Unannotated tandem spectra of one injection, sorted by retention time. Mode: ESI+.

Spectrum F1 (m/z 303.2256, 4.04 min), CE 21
Main peaks | 74.8985; 102.1279; 111.9054; 146.9765; 188.9638; 233.8219; 299.9820

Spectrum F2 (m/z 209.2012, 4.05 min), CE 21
Main peaks | 209.2012
Other peaks | 61.0730; 85.0959; 149.0234; 191.1796; 203.0850

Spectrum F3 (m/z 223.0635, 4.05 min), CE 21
Main peaks | 223.0635
Other peaks | 69.0044; 109.0410; 144.8153; 196.0049; 207.0322; 209.0118

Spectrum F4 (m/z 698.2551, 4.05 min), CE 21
Main peaks | 202.0778; 221.0838; 295.1028; 369.1210; 698.2531
Other peaks | 183.0999; 183.7885; 194.0814; 203.0853; 239.0948; 349.1447; 469.4801

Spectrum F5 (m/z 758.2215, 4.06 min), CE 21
Main peaks | 299.0619; 758.2215
Other peaks | 97.0455; 149.0452; 164.8055; 167.0561; 202.0776; 203.0850; 221.0842; 225.0437; 230.2438; 239.0947; 269.8768; 281.0512; 300.0617; 341.0176; 355.0703; 359.0279; 415.0371; 416.6644; 429.0878; 433.2888; 503.1065

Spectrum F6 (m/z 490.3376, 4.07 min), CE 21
Main peaks | 88.1121; 202.0778
Other peaks | 139.8790; 148.9050; 203.0845; 206.2163; 244.8815; 290.7787; 358.2672; 404.0538; 473.9010; 490.3359

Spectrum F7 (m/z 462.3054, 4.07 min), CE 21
Main peaks | 60.0807
Other peaks | 80.9480; 103.0151; 126.8548; 462.3051

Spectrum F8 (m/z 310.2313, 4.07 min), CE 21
Main peaks | 207.1853; 310.2304
Other peaks | 59.9563; 73.9395; 84.9946; 86.0501; 87.9050; 88.9282; 91.1148; 93.8996; 102.9143; 125.1073; 228.9878

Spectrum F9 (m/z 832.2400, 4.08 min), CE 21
Main peaks | 355.0701; 832.2408
Other peaks | 105.0704; 203.0857; 221.0844; 239.0949; 244.2438; 281.0519; 299.0618; 312.1119; 359.0308; 415.0378; 477.8906

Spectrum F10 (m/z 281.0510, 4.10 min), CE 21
Main peaks | 281.0510
Other peaks | 53.0618; 89.9049; 136.0736; 138.1215; 163.9245; 207.9169

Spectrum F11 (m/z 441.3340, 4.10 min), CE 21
Main peaks | 441.3327
Other peaks | 79.9388; 107.0658; 329.2420

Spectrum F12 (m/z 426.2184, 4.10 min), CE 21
Main peaks | 426.2180
Other peaks | 70.0138; 290.1212; 307.9361

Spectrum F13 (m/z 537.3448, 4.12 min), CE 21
Main peaks | 184.0730; 537.3442
Other peaks | 58.0177; 71.9940; 328.9650; 516.7538; 518.8290

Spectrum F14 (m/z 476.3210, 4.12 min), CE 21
Main peaks | 69.9350; 74.0965; 74.8875; 107.0011; 113.9483; 155.9879; 347.2033

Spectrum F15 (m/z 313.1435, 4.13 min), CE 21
Main peaks | 281.0513; 299.0617
Other peaks | 297.0445

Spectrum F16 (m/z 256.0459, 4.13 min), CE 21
Main peaks | 194.0094; 256.0457

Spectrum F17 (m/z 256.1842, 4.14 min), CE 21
Main peaks | 256.1843
Other peaks | 194.0093

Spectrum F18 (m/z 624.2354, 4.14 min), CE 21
Main peaks | 105.0642; 186.1490; 221.0846; 239.0957; 262.9852; 295.1035; 350.1835; 369.1218; 386.3032; 624.2351
Other peaks | 127.9898; 384.1551

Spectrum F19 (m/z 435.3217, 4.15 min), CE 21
Main peaks | 53.4536; 60.2962; 60.6423; 70.5592; 73.1888; 75.4230; 94.1263; 143.8015; 202.0898; 276.2376

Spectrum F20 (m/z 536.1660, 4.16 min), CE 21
Main peaks | 115.0197; 121.1085; 162.0551; 252.9565; 281.0505; 299.0619; 536.1650

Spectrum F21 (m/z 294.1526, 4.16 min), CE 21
Main peaks | 294.1524
Other peaks | 158.9641; 223.0679; 266.2226

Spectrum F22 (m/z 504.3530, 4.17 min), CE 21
Main peaks | 102.1278; 360.7843; 363.2806; 504.3490
Other peaks | 157.9815; 160.8602; 249.3141; 262.0730

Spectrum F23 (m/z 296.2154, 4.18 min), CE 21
Main peaks | 207.1856; 296.2157
Other peaks | 52.0152; 66.0511; 83.8829; 125.1073; 281.0508

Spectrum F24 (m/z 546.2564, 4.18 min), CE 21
Main peaks | 546.2557
Other peaks | 83.9620; 89.0596; 167.9796; 184.0737; 185.9901; 207.9985; 297.6982; 411.3755; 441.4112; 464.8195; 485.2059

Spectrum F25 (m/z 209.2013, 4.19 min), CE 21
Main peaks | 209.2010
Other peaks | 94.0652; 95.0858; 135.0795; 149.0233; 149.1326; 191.1791

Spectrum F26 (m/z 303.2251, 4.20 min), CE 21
Main peaks | 66.8938; 95.0049; 102.1276; 133.1565; 144.9656; 294.3567

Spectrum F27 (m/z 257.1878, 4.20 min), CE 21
Main peaks | 257.1881
Other peaks | 68.8781; 142.8660; 160.0119; 192.1896; 194.0083; 203.0853; 227.7887

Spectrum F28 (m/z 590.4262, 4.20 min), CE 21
Main peaks | 165.0919; 202.9709; 203.0859; 590.4258
Other peaks | 70.0439

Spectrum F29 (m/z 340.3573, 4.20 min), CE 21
Main peaks | 340.3575
Other peaks | 61.0690; 126.8636

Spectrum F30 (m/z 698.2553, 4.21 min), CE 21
Main peaks | 221.0849; 225.0425; 295.1033; 369.1223; 535.3191; 558.8235; 698.2524
Other peaks | 90.0600; 214.7493; 245.0841

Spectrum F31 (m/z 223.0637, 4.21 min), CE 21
Main peaks | 223.0635
Other peaks | 59.9368; 71.9447; 88.1065; 149.0229; 199.8684; 203.0852; 207.0327

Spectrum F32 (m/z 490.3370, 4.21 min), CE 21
Main peaks | 88.1122; 90.9163; 100.1124; 182.8589; 275.7419; 277.7867; 295.9051

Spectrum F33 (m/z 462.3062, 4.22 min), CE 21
Main peaks | 60.0809; 64.0247; 104.8932; 119.0156; 462.3059

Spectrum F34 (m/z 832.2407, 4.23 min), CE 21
Main peaks | 203.0853; 221.0842; 299.0622; 355.0701; 356.0702
Other peaks | 178.0049; 205.9481; 281.0516; 327.1121; 352.3506; 430.0872; 533.5078; 657.3755

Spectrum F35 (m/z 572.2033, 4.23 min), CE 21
Main peaks | 184.0735
Other peaks | 152.9207; 278.1909; 416.6630; 513.6910

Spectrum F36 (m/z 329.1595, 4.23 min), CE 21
Main peaks | 57.0470; 117.8747; 129.0182; 157.0130; 185.0812; 313.1278

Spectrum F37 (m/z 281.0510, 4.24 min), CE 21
Main peaks | 203.0849; 281.0512
Other peaks | 57.0700; 73.9598; 168.1517; 188.9821; 190.0038; 243.9394

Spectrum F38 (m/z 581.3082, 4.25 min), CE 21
Main peaks | 155.0104; 203.0849; 265.2540; 339.2896; 581.3051
Other peaks | 85.0084; 121.1558; 135.0430; 141.1514

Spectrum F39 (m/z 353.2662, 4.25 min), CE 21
Main peaks | 353.2661
Other peaks | 51.0144; 51.8988; 296.2292

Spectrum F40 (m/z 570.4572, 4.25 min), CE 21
Main peaks | 133.0858; 184.0733; 371.2274; 452.0691; 570.4577
Other peaks | 74.1048; 161.8173; 194.0229; 415.9403; 454.9413; 460.7412; 499.2936

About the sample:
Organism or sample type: Homo sapiens; human cytomegalovirus
Instrument: Thermo Orbitrap Exploris 240
Study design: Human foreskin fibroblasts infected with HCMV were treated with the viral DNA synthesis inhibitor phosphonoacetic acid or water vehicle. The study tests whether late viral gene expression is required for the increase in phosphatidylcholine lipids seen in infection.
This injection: strain: primary human foreskin fibroblasts (HFF); method: positive mode, reversed phase C18; time: 72 hours post infection; material: cultured primary fibroblast cells; dose: 100 ug/mL; treatment: HCMV infection with phosphonoacetic acid
Title: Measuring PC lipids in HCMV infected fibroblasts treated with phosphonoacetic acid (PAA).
